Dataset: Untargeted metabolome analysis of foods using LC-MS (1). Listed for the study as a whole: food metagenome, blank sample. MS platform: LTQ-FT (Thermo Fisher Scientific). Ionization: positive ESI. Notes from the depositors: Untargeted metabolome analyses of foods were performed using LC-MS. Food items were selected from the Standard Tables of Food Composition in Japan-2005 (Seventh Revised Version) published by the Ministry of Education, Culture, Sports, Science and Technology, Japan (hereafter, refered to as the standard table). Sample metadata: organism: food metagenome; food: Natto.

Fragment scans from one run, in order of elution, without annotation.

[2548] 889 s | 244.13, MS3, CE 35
227.0686;8573, 226.1572;778, 146.9424;9999, 130.0176;1373

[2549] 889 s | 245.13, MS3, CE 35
228.0579;9999, 227.0579;1535, 199.0788;464, 147.9875;5639, 146.9434;7660, 130.9615;597, 130.1480;1537

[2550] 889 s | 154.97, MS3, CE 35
127.0100;9999, 69.9170;640

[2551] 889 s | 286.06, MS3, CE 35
269.1594;6962, 268.1694;9999, 258.2112;1872, 257.4807;4567, 240.0981;1548, 238.2700;1930, 215.1535;2340, 210.9105;1356, 201.1588;6269, 196.5155;1612, 185.1423;2866, 167.3432;1256, 156.8493;1944, 115.9424;950

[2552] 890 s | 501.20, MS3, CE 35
484.2483;7211, 483.3249;9999, 466.2341;765, 465.2035;384, 456.2865;2971, 455.2327;989, 438.3628;549, 410.0742;1815, 401.3021;356, 400.5714;889, 388.2646;337, 371.0938;688, 370.1924;2140, 353.4372;423

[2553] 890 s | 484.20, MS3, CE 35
466.1360;1279, 456.2371;9999, 448.3636;708, 438.3098;1656, 371.2322;3195, 370.6002;491

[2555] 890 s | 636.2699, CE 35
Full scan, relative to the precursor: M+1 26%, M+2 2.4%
618.3439;2361, 617.3138;576, 505.0043;832, 486.8693;6996, 359.2945;789, 358.1583;759, 343.0172;778, 342.3349;540, 324.8557;9999, 324.2265;895, 288.8811;642, 271.0778;720, 245.2741;1103, 244.1465;2341

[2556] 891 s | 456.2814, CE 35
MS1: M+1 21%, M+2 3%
245.1522;1736, 244.1255;9999

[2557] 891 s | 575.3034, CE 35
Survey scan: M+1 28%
559.3450;724, 558.3041;4943, 557.3196;9999, 540.3539;738, 444.2585;1816, 443.2842;9296, 425.3370;555, 349.1348;3955, 342.2751;1028, 331.1359;2491, 313.1567;528, 234.2304;594, 227.1302;614, 217.0870;964

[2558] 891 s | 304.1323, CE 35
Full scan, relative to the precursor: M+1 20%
287.1205;1788, 286.0739;3806, 268.0592;898, 257.9958;772, 247.0851;766, 229.0212;484, 215.0707;1986, 175.0452;1852, 154.9317;9999, 149.9985;787, 126.9994;2239

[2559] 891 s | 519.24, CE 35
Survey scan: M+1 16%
510.1607;470, 502.2415;3232, 501.1880;9999, 484.2082;4821, 483.3466;6664, 474.3385;786, 466.1868;557, 456.2869;3864, 455.1266;770, 409.7538;976, 388.1526;1366, 371.2103;1261, 370.1433;2641, 333.1833;441

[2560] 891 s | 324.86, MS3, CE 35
307.9653;7363, 307.1153;9999, 162.8376;8051, 112.4534;6796, 91.0270;3369

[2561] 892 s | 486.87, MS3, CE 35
469.3592;2956, 343.4066;5473, 325.1714;9999

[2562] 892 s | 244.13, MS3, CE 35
227.0714;8798, 226.0901;1032, 146.9780;9999, 130.0570;1255

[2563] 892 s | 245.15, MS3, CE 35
228.0391;9999, 227.1256;1612, 148.0899;5849, 147.0071;5991, 130.9953;893, 130.2187;1350

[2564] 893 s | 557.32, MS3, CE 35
540.3476;2551, 539.3375;1421, 444.1855;1295, 443.3017;701, 331.0818;9999, 314.1246;547, 313.0911;546, 285.1739;678, 244.1469;449, 227.1585;629, 226.0859;524

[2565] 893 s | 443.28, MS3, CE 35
425.3000;2058, 415.4240;351, 342.2562;3259, 330.2839;2563, 267.3102;603, 227.1335;1553, 217.0927;9999, 199.1831;1059, 130.0273;397

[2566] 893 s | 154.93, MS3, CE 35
126.9042;9999, 69.9068;739

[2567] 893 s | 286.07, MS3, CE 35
269.1389;6171, 268.0155;9999, 258.0075;4033, 251.0129;1733, 215.1442;4143, 210.4142;2680, 201.0651;9135, 196.9884;1302, 195.8465;1317, 187.0556;1559, 185.1094;7206, 137.1687;1846, 104.0010;3340, 86.0140;3213

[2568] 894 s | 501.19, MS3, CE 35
484.1538;8207, 483.2997;9999, 466.2948;868, 465.1176;320, 456.2950;3589, 455.4751;1471, 438.2729;631, 410.4267;553, 409.7155;1943, 371.2093;424, 370.1788;2741, 246.0519;409

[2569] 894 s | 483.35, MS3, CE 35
466.2784;1050, 465.3267;1981, 455.3154;3452, 453.1464;825, 448.1869;387, 438.1713;5336, 436.9155;960, 370.0276;9999, 352.1910;1546, 342.1477;2136, 333.9226;431, 325.1710;758, 202.0239;485

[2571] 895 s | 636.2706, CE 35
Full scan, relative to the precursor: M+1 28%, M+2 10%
619.2916;861, 618.3305;2059, 617.5621;1266, 600.3235;585, 505.0228;867, 486.9468;4563, 359.3208;831, 342.3073;506, 341.2421;502, 324.8431;9999, 306.7719;626, 288.9236;497, 245.2475;1647, 244.1570;1903

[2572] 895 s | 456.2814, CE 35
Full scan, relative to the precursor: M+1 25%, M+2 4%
245.2031;1450, 244.1041;9999

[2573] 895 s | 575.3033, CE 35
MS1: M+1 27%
559.3964;563, 558.3306;4372, 557.3321;9999, 444.2445;1946, 443.2701;8129, 425.2227;814, 350.1945;469, 349.1611;3813, 342.2029;892, 332.2016;516, 331.1603;2722, 313.2120;458, 234.0695;752, 217.1784;729

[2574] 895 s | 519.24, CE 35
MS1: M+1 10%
509.7316;532, 502.2599;3845, 501.2758;9999, 484.2075;5956, 483.3049;6020, 474.4086;472, 466.1516;762, 456.2371;3940, 455.1739;851, 409.8943;1284, 388.1887;2147, 371.1478;1289, 370.0740;2751, 246.2011;484

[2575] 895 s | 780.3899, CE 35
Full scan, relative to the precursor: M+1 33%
762.5013;2959, 761.6696;395, 744.4882;1195, 675.4308;808, 554.4798;831, 536.3531;767, 437.2405;9999, 419.3018;566, 225.0497;496

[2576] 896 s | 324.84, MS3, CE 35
308.2622;2712, 307.0494;9999, 306.2600;2590, 281.9570;1820, 278.2527;1737, 162.9353;8500, 145.1403;3276

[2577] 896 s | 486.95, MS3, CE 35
325.1072;6445, 244.0204;2705, 162.9243;9999, 144.3431;1022

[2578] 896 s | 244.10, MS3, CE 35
227.0770;9887, 226.1723;1028, 146.9725;9999, 130.0366;1217

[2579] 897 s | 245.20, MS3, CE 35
228.1578;9999, 227.0935;1429, 148.0208;4563, 146.9767;4506, 131.1005;441, 129.9743;1308

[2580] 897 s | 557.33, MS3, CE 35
540.3025;1495, 539.3718;1026, 444.3403;673, 443.2269;479, 331.1237;9999, 314.2236;309, 313.3455;335, 285.2138;727, 244.0940;303, 227.0551;531

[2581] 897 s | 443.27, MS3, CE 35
425.2260;1968, 415.1407;707, 399.3341;469, 342.1110;3025, 330.1224;2129, 227.1105;1958, 217.0276;9999, 199.0513;610, 186.9911;310, 130.0679;355

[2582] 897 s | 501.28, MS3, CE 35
484.1965;6010, 483.3399;9999, 466.2686;369, 456.1811;1700, 455.4698;1077, 437.8828;512, 409.8970;2203, 370.1579;1766, 352.1107;488, 246.1301;564

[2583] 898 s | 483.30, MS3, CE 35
466.2886;867, 465.3377;1328, 455.2471;3859, 453.3744;554, 438.2340;5097, 436.9623;888, 420.3198;394, 370.1541;9999, 353.2412;345, 352.0338;1097, 342.1454;2098

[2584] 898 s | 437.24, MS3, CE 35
419.2771;7753, 350.2609;1048, 340.2560;1103, 332.2754;2946, 322.3060;447, 243.0168;7792, 225.1600;9999

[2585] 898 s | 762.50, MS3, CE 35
745.5748;2203, 744.5510;4572, 726.3380;5795, 702.6389;1131, 675.3593;1371, 600.4376;2658, 536.7071;2407, 520.3287;1228, 516.0180;752, 437.3638;9999, 419.3949;3310, 373.3673;655

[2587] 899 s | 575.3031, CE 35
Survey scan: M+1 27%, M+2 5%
558.2814;1359, 557.3111;9999, 540.3365;361, 443.3200;7719, 425.2803;801, 415.3085;482, 349.2064;2715, 342.2172;1087, 331.1644;2104, 330.2277;394, 313.1260;453, 234.0790;521, 217.0509;804

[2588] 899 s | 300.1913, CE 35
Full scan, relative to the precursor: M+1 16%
211.0108;6967, 187.0935;9999, 183.0321;1090

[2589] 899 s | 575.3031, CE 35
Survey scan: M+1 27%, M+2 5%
559.3343;657, 558.2725;5004, 557.3773;9999, 539.3436;487, 444.2613;1965, 443.2657;9320, 425.2592;859, 350.2257;503, 349.1812;3867, 342.2164;937, 331.1533;2207, 313.0856;669, 234.0952;580, 217.0065;1102

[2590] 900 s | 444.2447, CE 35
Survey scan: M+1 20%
427.2589;5522, 426.2670;9999, 242.0109;3884, 224.9826;366, 224.0434;461, 214.2141;601, 203.1407;5390

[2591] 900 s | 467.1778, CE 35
457.8004;398, 449.1525;9999, 431.2224;3459, 403.2696;1824, 320.1222;4128, 302.1376;1117, 263.1606;605, 217.1426;611, 205.0945;612

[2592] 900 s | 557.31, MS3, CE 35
540.4109;1597, 539.4478;1278, 444.3099;1157, 331.1987;9999, 313.0894;399, 285.2260;534, 227.1465;548

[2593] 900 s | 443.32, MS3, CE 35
425.3324;3003, 414.9128;652, 342.2526;3759, 330.1812;2019, 227.0197;1758, 217.0631;9999, 215.0924;403, 199.0116;1280

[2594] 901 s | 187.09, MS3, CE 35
169.3068;336, 141.0326;620, 69.8640;9999

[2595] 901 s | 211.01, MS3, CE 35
183.0964;9999, 154.8059;322, 125.8942;584, 70.0678;332

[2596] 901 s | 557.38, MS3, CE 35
540.3610;1644, 539.2783;1787, 444.2803;1193, 443.3478;352, 331.1501;9999, 314.1337;673, 313.1545;581, 285.1624;623, 244.1696;368, 227.0125;459

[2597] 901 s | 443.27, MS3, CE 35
425.2088;1797, 415.3093;454, 397.3266;322, 342.2811;1999, 329.9612;1443, 267.1704;427, 226.9259;422, 226.2740;683, 217.0499;9999, 214.6105;343, 199.0029;391, 144.2865;307, 130.0134;343

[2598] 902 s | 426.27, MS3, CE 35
409.1715;638, 408.2614;552, 224.0295;9999, 203.1319;455, 196.0907;4941

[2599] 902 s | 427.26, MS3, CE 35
409.2406;1216, 203.1237;9999

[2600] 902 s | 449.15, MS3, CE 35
431.2770;9999, 413.3323;1262, 403.2920;2187, 385.2802;677, 330.2810;1099, 302.1629;1213, 277.3097;368, 199.1747;400

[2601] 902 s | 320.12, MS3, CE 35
303.2299;312, 302.1601;9999, 284.0148;3903, 274.1474;468, 263.0760;605, 220.9417;309, 205.1770;370, 172.8544;462, 148.0020;1496, 120.0431;5463

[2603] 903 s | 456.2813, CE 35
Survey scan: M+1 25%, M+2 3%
244.1076;9999

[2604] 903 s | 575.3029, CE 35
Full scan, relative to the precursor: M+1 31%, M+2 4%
558.3930;1701, 557.2958;9999, 540.3350;623, 539.2761;414, 443.2449;6884, 425.2465;817, 349.2067;2805, 342.2264;897, 331.1719;2151, 330.3212;361, 313.1263;603, 234.0856;563, 227.1242;375, 216.9727;814

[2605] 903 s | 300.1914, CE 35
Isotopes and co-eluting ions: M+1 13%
282.1243;397, 211.0236;6596, 187.0582;9999, 183.1083;1108

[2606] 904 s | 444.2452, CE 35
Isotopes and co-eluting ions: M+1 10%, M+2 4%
435.1584;365, 427.2998;6738, 426.2817;9999, 245.1385;337, 242.0161;4516, 224.1114;619, 214.1688;1235, 203.0039;6723

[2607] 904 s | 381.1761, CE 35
363.1826;989, 362.2550;601, 261.1590;453, 249.0054;9999, 221.1317;1697, 133.0182;304

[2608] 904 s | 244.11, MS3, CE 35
227.0668;9076, 226.1844;1070, 146.9476;9999, 130.0554;1434

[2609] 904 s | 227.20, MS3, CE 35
199.0936;7470, 115.9504;3864, 69.9912;9999

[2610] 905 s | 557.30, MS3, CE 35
540.4203;1529, 539.3115;881, 444.2932;821, 443.2537;548, 425.2463;331, 331.1882;9999, 314.1236;591, 313.1921;447, 285.0605;360, 243.9778;343, 227.1494;489

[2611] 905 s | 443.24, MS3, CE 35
425.2350;1655, 415.2953;650, 397.1769;383, 342.2296;2741, 330.2529;1693, 226.9990;1621, 217.0867;9999, 199.0669;696

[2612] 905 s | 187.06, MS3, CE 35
168.9657;361, 69.9602;9999

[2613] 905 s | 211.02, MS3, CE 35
183.1038;9999, 167.1884;555, 125.8405;572

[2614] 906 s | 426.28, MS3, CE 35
408.3212;357, 224.1057;9999, 203.1402;361, 196.0480;3315

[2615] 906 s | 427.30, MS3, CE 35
409.2436;2379, 322.1253;1164, 203.1502;9999

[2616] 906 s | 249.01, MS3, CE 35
221.1052;9999

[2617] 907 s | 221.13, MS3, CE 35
203.1742;3713, 186.3800;390, 177.0526;9999, 176.2866;2073, 160.2000;1233, 158.1692;753, 132.1467;652, 129.9104;1400, 120.0240;5419, 117.1242;412, 106.2334;397, 101.0696;1737

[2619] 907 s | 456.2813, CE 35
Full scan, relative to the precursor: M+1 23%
244.0972;9999

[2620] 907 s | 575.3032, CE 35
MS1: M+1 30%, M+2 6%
558.3771;1716, 557.3149;9999, 540.3600;550, 539.3459;384, 443.2536;8080, 425.1708;1041, 349.1830;3313, 342.3022;694, 331.1841;2417, 330.1004;504, 313.1928;470, 234.1066;554, 226.9877;583, 217.1208;483

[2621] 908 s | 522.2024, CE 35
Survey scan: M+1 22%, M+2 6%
513.2933;390, 504.8019;9999, 503.2529;802, 486.9675;7963, 486.3619;2090, 485.3100;405, 373.0558;597, 342.9014;1318, 324.8400;3300

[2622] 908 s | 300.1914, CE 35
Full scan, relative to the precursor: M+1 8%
282.1854;403, 211.0242;7563, 187.0558;9999, 183.1085;1218

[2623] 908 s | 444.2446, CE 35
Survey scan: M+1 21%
435.1895;1068, 427.2698;5898, 426.2364;9999, 409.3270;309, 246.1113;366, 245.0999;579, 242.1116;3554, 224.0550;411, 214.1981;1061, 203.0720;5410

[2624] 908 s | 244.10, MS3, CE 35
227.1366;8764, 226.1596;1023, 147.0302;9999, 130.0428;1127

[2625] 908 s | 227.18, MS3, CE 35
209.4207;1985, 199.2394;9999, 185.4677;4814, 115.9140;3237, 97.8267;3474, 69.9485;8388

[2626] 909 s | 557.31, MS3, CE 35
540.4341;918, 539.3172;1587, 454.2410;324, 444.2582;737, 443.1687;517, 331.2215;9999, 313.1569;343, 285.1730;326, 227.1219;978

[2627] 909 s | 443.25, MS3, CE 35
425.3768;1771, 415.2368;591, 342.2137;3459, 330.1663;3120, 312.2076;349, 227.0075;2433, 217.0945;9999, 215.2480;306, 198.9351;1284

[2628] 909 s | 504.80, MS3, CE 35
487.4878;2275, 486.3714;9999, 461.3164;840, 458.7655;1118, 458.1441;3437, 442.8296;2907, 438.2957;1315, 391.3287;3205, 387.2269;1691, 373.0328;7367, 357.5030;1317, 337.3389;1614, 330.0974;3015, 303.2958;966

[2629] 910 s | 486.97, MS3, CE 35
459.2634;5244, 458.3031;7143, 443.2870;4157, 438.2343;4738, 413.4386;2905, 373.2567;2883, 343.2372;1476, 325.0049;9999, 315.3471;3430, 306.8513;1922, 306.2477;4658, 289.1800;2995, 162.8717;1904, 144.9401;4094

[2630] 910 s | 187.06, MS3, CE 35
141.0699;479, 69.8657;9999

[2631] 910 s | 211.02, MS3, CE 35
183.0101;9999, 167.2406;466, 125.9396;566

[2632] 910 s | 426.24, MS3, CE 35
409.4706;577, 408.4110;643, 391.8518;423, 224.1347;9999, 202.9504;301, 196.1650;4213

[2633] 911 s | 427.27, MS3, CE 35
409.3510;1470, 322.3740;731, 203.0304;9999

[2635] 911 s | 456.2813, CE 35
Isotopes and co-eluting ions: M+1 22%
244.0943;9999

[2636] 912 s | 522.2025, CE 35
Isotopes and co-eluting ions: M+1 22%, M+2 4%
513.1926;454, 504.8046;8710, 503.3077;956, 486.7883;9999, 485.3557;409, 373.1532;720, 342.8315;1095, 324.9125;2644

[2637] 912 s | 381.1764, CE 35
371.6590;406, 363.2722;926, 362.2567;1041, 260.9830;780, 249.1042;9999, 221.0734;1490, 132.9966;366

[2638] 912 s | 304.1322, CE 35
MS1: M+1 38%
287.0876;2125, 286.1263;3838, 268.2415;550, 257.9589;881, 247.1143;794, 229.0439;406, 215.0346;1743, 175.0146;1687, 155.0119;9999, 150.0395;929, 127.0458;2529, 103.9312;423

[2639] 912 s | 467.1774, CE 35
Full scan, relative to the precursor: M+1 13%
457.8769;736, 449.1536;9999, 431.2338;3798, 421.3753;336, 403.2360;1407, 364.4519;396, 320.1786;3479, 302.2459;1553, 263.1129;733, 217.1402;814, 205.0271;862

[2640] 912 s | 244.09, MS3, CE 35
227.1045;9999, 226.3050;1424, 147.0044;9955, 130.0341;1329

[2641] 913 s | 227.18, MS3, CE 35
115.8718;2502, 69.9670;9999

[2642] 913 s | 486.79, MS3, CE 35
469.2366;3835, 468.2976;2790, 458.7557;2442, 457.9850;9999, 450.2997;1636, 441.1183;2274, 405.7620;945, 404.3884;1070, 373.2195;1701, 372.0946;3142, 371.3471;2401, 288.0816;2020, 240.0909;1074, 227.2902;752

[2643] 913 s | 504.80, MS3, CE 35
495.8306;7787, 487.4379;4975, 486.3109;9999, 470.1888;6948, 404.4093;1457, 401.4023;2190, 391.2411;1981, 353.2588;4111, 339.9679;5922, 337.6082;6816, 315.4286;1982, 278.9830;2878, 244.9812;1910, 206.2835;3979

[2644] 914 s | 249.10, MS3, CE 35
221.0840;9999
